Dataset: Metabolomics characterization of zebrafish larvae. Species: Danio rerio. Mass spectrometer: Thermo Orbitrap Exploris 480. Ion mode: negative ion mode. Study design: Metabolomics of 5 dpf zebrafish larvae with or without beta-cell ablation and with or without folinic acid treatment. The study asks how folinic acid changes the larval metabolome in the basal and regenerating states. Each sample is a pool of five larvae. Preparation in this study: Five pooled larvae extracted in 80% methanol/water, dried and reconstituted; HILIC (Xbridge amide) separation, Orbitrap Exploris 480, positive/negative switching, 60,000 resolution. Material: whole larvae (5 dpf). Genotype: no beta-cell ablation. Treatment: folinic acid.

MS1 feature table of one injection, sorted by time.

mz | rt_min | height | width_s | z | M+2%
540.054 | 7.45 | 5.0e5 | 4 | - | -
318.143 | 7.45 | 4.3e5 | 3 | - | -
377.069 | 7.45 | 3.6e5 | 4 | - | -
184.002 | 7.45 | 2.9e5 | 5 | - | -
387.010 | 7.45 | 2.7e5 | 3 | - | -
344.006 | 7.45 | 2.5e5 | 5 | - | -
505.012 | 7.45 | 2.3e5 | 7 | - | -
276.937 | 7.45 | 2.0e5 | 7 | - | -
274.105 | 7.45 | 1.9e5 | 3 | - | -
688.145 | 7.45 | 1.8e5 | 5 | - | -
559.086 | 7.45 | 1.7e5 | 4 | - | -
178.973 | 7.45 | 1.6e5 | 6 | - | -
319.043 | 7.45 | 1.6e5 | 3 | - | -
269.063 | 7.45 | 1.5e5 | 3 | - | -
642.092 | 7.45 | 1.3e5 | 100 | - | -
347.013 | 7.45 | 1.2e5 | 4 | - | -
80.002 | 7.45 | 1.1e5 | 6 | - | -
164.957 | 7.45 | 8.4e4 | 5 | - | -
217.083 | 7.46 | 5.1e5 | 4 | - | -
227.104 | 7.46 | 5.0e5 | 7 | - | -
442.017 | 7.46 | 2.9e5 | 5 | - | -
260.089 | 7.46 | 2.5e5 | 5 | - | -
314.893 | 7.46 | 2.5e5 | 5 | - | -
121.033 | 7.46 | 2.0e5 | 11 | - | -
243.099 | 7.46 | 1.9e5 | 4 | - | -
382.114 | 7.46 | 1.5e5 | 4 | - | -
178.960 | 7.46 | 1.4e5 | 5 | - | -
296.056 | 7.46 | 1.3e5 | 5 | - | -
291.986 | 7.46 | 1.3e5 | 5 | - | -
144.049 | 7.46 | 1.3e5 | 5 | - | -
267.962 | 7.46 | 1.2e5 | 4 | - | -
278.489 | 7.46 | 1.0e5 | 3 | - | -
85.030 | 7.46 | 7.6e4 | 9 | - | -
219.023 | 7.47 | 3.7e5 | 5 | - | -
238.981 | 7.47 | 3.3e5 | 5 | - | -
319.973 | 7.47 | 3.3e5 | 5 | - | -
264.039 | 7.47 | 3.0e5 | 5 | - | -
254.959 | 7.47 | 2.2e5 | 5 | - | -
270.985 | 7.47 | 2.1e5 | 5 | - | -
358.066 | 7.47 | 2.1e5 | 5 | - | -
396.575 | 7.47 | 2.0e5 | 4 | - | -
147.030 | 7.47 | 1.7e5 | 16 | - | -
240.107 | 7.47 | 1.6e5 | 4 | - | -
252.925 | 7.47 | 1.5e5 | 3 | - | -
129.019 | 7.47 | 1.4e5 | 5 | - | -
393.490 | 7.47 | 1.2e5 | 4 | - | -
344.631 | 7.47 | 1.2e5 | 3 | - | -
136.024 | 7.47 | 1.2e5 | 21 | - | -
376.023 | 7.47 | 9.5e4 | 3 | - | -
313.995 | 7.47 | 7.4e4 | 5 | - | -
196.895 | 7.48 | 4.9e5 | 6 | - | -
292.488 | 7.48 | 4.8e5 | 5 | - | -
198.983 | 7.48 | 4.7e5 | 6 | - | -
520.004 | 7.48 | 3.5e5 | 6 | - | -
301.475 | 7.48 | 3.0e5 | 4 | - | -
209.030 | 7.48 | 2.9e5 | 7 | - | -
173.009 | 7.48 | 2.8e5 | 22 | - | -
264.474 | 7.48 | 2.4e5 | 7 | - | -
191.067 | 7.48 | 2.2e5 | 3 | - | -
302.452 | 7.48 | 2.0e5 | 7 | - | -
300.455 | 7.48 | 1.8e5 | 5 | - | -
166.995 | 7.48 | 1.6e5 | 9 | - | -
294.485 | 7.48 | 1.3e5 | 5 | - | -
301.953 | 7.48 | 1.2e5 | 7 | - | -
314.880 | 7.48 | 1.2e5 | 5 | - | -
234.914 | 7.48 | 1.1e5 | 3 | - | -
283.264 | 7.48 | 1.0e5 | 15 | - | -
602.997 | 7.48 | 1.0e5 | 5 | - | -
229.083 | 7.48 | 9.6e4 | 3 | - | -
205.035 | 7.48 | 8.9e4 | 13 | - | -
280.451 | 7.48 | 7.2e4 | 5 | - | -
319.091 | 7.49 | 6.0e5 | 3 | - | -
204.059 | 7.49 | 5.3e5 | 7 | 1 | -
445.053 | 7.49 | 4.9e5 | 4 | - | -
311.080 | 7.49 | 4.5e5 | 3 | - | -
174.041 | 7.49 | 4.5e5 | 7 | - | -
635.188 | 7.49 | 4.5e5 | 4 | - | -
318.591 | 7.49 | 4.1e5 | 3 | - | -
286.478 | 7.49 | 3.7e5 | 5 | - | -
312.083 | 7.49 | 3.7e5 | 3 | - | -
639.191 | 7.49 | 3.4e5 | 4 | - | -
569.551 | 7.49 | 2.8e5 | 3 | - | -
165.040 | 7.49 | 2.8e5 | 11 | - | -
269.089 | 7.49 | 2.6e5 | 5 | - | -
202.120 | 7.49 | 2.6e5 | 6 | - | -
338.989 | 7.49 | 2.6e5 | 6 | - | -
196.994 | 7.49 | 2.3e5 | 4 | - | -
172.958 | 7.49 | 2.2e5 | 9 | - | -
187.010 | 7.49 | 2.1e5 | 7 | - | -
638.189 | 7.49 | 2.0e5 | 4 | - | -
310.003 | 7.49 | 1.8e5 | 4 | - | -
582.576 | 7.49 | 1.7e5 | 3 | - | -
316.053 | 7.49 | 1.6e5 | 5 | - | -
169.995 | 7.49 | 1.5e5 | 10 | - | -
171.030 | 7.49 | 1.4e5 | 8 | - | -
186.008 | 7.49 | 1.3e5 | 10 | - | -
252.992 | 7.49 | 1.3e5 | 5 | - | -
307.999 | 7.49 | 1.3e5 | 6 | - | -
735.171 | 7.49 | 1.3e5 | 3 | - | -
527.970 | 7.49 | 1.3e5 | 6 | - | -
